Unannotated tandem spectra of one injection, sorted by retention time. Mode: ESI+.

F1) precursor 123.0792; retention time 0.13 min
{"msms": [[105.034, 56], [105.070, 4], [108.057, 11], [123.080, 100]]}

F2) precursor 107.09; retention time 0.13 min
{"msms": [[105.045, 18], [105.070, 100]]}

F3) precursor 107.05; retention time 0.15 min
{"msms": [[105.045, 11], [105.070, 69], [107.049, 100]]}

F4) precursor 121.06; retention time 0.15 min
{"msms": [[103.054, 41], [105.045, 10], [105.070, 100], [119.085, 15]]}

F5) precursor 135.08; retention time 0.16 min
{"msms": [[105.070, 9], [107.049, 14], [107.086, 100], [109.065, 4], [117.070, 4], [119.086, 12], [135.080, 24]]}

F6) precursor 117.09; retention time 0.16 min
{"msms": [[115.054, 99], [117.091, 100]]}

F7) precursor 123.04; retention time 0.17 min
{"msms": [[105.034, 100], [108.057, 9], [121.101, 7]]}

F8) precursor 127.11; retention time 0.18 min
{"msms": [[109.029, 7], [109.065, 29], [109.101, 100], [127.112, 36]]}

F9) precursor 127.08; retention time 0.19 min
{"msms": [[109.029, 4], [109.065, 37], [109.101, 100]]}

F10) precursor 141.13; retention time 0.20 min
{"msms": [[113.096, 6], [123.081, 41], [123.117, 100], [141.127, 36]]}

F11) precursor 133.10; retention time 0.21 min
{"msms": [[105.070, 100], [115.054, 8], [131.086, 4], [133.101, 70]]}

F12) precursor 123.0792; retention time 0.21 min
{"msms": [[105.034, 65], [108.049, 4], [108.057, 4], [121.101, 5], [123.080, 100]]}

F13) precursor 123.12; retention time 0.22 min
{"msms": [[105.034, 28], [105.045, 4], [105.070, 2], [108.057, 2], [123.117, 100]]}

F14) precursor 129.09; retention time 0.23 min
{"msms": [[101.060, 28], [111.044, 6], [111.081, 100], [111.117, 19], [129.091, 68]]}

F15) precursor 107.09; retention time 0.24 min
{"msms": [[105.045, 17], [105.070, 100]]}

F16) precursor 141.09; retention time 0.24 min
{"msms": [[113.096, 7], [123.080, 42], [123.117, 100], [141.091, 50]]}

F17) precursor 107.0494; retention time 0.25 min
{"msms": [[105.045, 13], [105.070, 78], [107.049, 100]]}

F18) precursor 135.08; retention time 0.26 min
{"msms": [[105.070, 10], [107.049, 14], [107.086, 100], [109.065, 5], [117.070, 3], [119.086, 10], [135.080, 21]]}

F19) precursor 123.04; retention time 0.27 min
{"msms": [[105.034, 100], [105.070, 8], [108.057, 6]]}

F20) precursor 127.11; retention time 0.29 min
{"msms": [[109.029, 4], [109.065, 41], [109.101, 100], [127.112, 33]]}

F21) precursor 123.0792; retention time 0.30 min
{"msms": [[101.004, 3], [105.034, 63], [108.058, 7], [123.080, 100]]}

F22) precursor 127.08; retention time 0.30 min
{"msms": [[109.029, 8], [109.065, 28], [109.101, 100]]}

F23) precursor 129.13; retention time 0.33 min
{"msms": [[101.060, 30], [111.044, 15], [111.081, 100], [111.117, 7], [129.127, 4]]}

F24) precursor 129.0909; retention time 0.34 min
{"msms": [[101.060, 23], [111.045, 7], [111.081, 100], [111.117, 19], [111.857, 3], [129.091, 52]]}

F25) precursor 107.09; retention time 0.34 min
{"msms": [[105.045, 19], [105.070, 100]]}

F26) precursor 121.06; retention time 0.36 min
{"msms": [[103.054, 38], [105.045, 10], [105.070, 100], [119.086, 21]]}

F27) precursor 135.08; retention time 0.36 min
{"msms": [[105.070, 11], [107.049, 14], [107.086, 100], [109.065, 4], [117.070, 4], [119.086, 11], [135.080, 24]]}

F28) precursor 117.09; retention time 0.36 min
{"msms": [[110.933, 11], [115.054, 77], [117.091, 100]]}

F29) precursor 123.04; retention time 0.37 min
{"msms": [[105.034, 100], [108.057, 12], [121.101, 6]]}

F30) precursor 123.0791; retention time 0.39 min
{"msms": [[100.009, 3], [101.972, 3], [105.034, 53], [105.070, 4], [108.057, 7], [123.080, 100]]}

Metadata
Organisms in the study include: Homo sapiens, Felis catus
Mass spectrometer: qExactive
Preparation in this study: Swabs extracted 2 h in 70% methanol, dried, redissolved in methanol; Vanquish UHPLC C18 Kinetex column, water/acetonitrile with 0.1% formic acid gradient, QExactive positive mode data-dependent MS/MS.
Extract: 70% methanol swab extract
Method: C18 reversed phase, positive mode, QExactive, data-dependent MS/MS
Title: Fermentation Festival Samples GNPS
